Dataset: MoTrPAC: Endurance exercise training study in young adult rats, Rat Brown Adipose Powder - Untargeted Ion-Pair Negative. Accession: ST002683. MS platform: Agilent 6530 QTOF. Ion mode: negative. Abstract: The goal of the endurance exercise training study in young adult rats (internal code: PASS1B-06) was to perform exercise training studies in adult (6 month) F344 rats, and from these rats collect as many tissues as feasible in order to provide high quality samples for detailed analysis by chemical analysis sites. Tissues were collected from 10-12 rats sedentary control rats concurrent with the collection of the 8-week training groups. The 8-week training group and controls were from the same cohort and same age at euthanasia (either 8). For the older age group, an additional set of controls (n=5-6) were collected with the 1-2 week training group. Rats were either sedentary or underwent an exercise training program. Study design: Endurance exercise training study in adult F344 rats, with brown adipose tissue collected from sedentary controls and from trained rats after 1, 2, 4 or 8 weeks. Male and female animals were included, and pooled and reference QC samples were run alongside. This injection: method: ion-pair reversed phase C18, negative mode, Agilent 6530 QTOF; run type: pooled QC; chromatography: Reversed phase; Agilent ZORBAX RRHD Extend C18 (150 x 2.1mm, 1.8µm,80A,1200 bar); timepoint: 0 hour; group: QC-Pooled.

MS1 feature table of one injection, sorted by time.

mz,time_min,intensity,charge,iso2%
1141.059,13.95,1.8e3,-,-
583.266,13.97,2.4e3,-,-
472.258,13.97,2.4e3,-,-
641.012,13.97,2.1e3,-,-
1197.051,13.97,1.7e3,-,-
1059.053,13.97,1.7e3,-,-
411.249,13.98,8.3e3,-,-
498.289,13.98,7.5e3,-,-
467.285,13.98,2.0e3,-,-
1049.048,13.98,1.9e3,-,-
812.028,13.98,1.7e3,-,-
920.240,14.00,3.6e3,-,-
1147.064,14.00,2.2e3,-,-
1081.715,14.02,7.8e3,-,-
1171.069,14.02,2.2e3,-,-
1147.048,14.02,2.2e3,-,-
711.023,14.02,2.1e3,-,-
1005.049,14.02,1.8e3,-,-
911.761,14.03,8.3e3,-,-
401.336,14.03,2.6e3,-,-
1101.048,14.03,2.6e3,1,72
389.308,14.03,2.4e3,-,-
391.288,14.03,2.4e3,-,-
1157.058,14.03,2.1e3,-,-
1007.038,14.03,2.0e3,-,-
1073.047,14.03,1.8e3,-,-
985.024,14.03,1.8e3,-,-
1105.051,14.05,2.6e3,-,-
1181.059,14.05,2.6e3,-,-
1107.052,14.05,2.5e3,-,-
1079.043,14.05,2.5e3,1,98
1141.049,14.05,2.4e3,-,-
1159.059,14.05,2.2e3,1,-
1099.048,14.05,2.1e3,-,-
1027.040,14.05,2.0e3,-,-
1127.050,14.05,2.0e3,-,-
1167.054,14.05,1.9e3,-,-
1043.040,14.05,1.8e3,-,-
644.962,14.05,1.8e3,-,-
1061.048,14.05,1.8e3,-,-
1166.694,14.07,6.7e3,-,-
953.043,14.07,3.8e3,1,34
1151.052,14.07,2.6e3,1,96
1143.053,14.07,2.4e3,1,70
1179.061,14.07,2.4e3,-,-
1131.046,14.07,2.4e3,-,-
1087.050,14.07,2.3e3,-,-
1175.057,14.07,2.2e3,1,-
1112.061,14.07,1.9e3,-,-
1051.046,14.07,1.9e3,-,-
1023.040,14.07,1.8e3,1,-
1095.051,14.07,1.8e3,-,-
1191.059,14.07,1.8e3,-,-
1128.069,14.07,1.7e3,-,-
932.052,14.08,1.7e3,-,-
1085.009,14.12,2.4e3,-,-
868.029,14.13,3.5e3,-,-
1147.000,14.13,2.9e3,-,-
512.267,14.13,2.7e3,-,-
467.270,14.13,2.7e3,-,-
1049.002,14.13,2.4e3,-,-
1028.992,14.13,2.3e3,-,-
1104.018,14.13,2.2e3,-,-
1063.011,14.13,2.2e3,-,-
1004.998,14.13,2.1e3,-,-
391.276,14.13,1.7e3,-,-
1166.654,14.15,6.1e3,-,-
1143.011,14.15,3.3e3,-,-
1101.009,14.15,2.9e3,-,-
1099.016,14.15,2.9e3,-,-
1139.003,14.15,2.8e3,-,-
1059.007,14.15,2.6e3,-,-
1135.012,14.15,2.5e3,-,-
1033.006,14.15,2.5e3,-,-
1082.021,14.15,2.4e3,-,-
1061.012,14.15,2.3e3,-,-
1111.015,14.15,2.3e3,-,-
449.317,14.15,2.2e3,-,-
825.992,14.15,2.0e3,-,-
964.988,14.15,1.9e3,-,-
1007.002,14.15,1.8e3,-,-
132.919,14.17,3.3e3,-,-
1090.999,14.17,3.0e3,-,-
1082.996,14.17,2.6e3,-,-
1012.992,14.17,2.4e3,-,-
966.995,14.17,2.0e3,-,-
316.910,14.18,5.0e3,-,-
1137.017,14.18,3.1e3,-,-
1125.013,14.18,2.9e3,-,-
1179.020,14.18,2.8e3,-,-
1171.018,14.18,2.7e3,-,-
1141.016,14.18,2.6e3,1,-
1027.010,14.18,2.6e3,-,-
1193.018,14.18,2.6e3,-,-
1079.006,14.18,2.6e3,-,-
1163.017,14.18,2.5e3,-,-
1198.040,14.18,2.4e3,-,-
1067.012,14.18,2.4e3,-,-
1026.018,14.18,2.3e3,-,-
1051.002,14.18,2.2e3,-,-
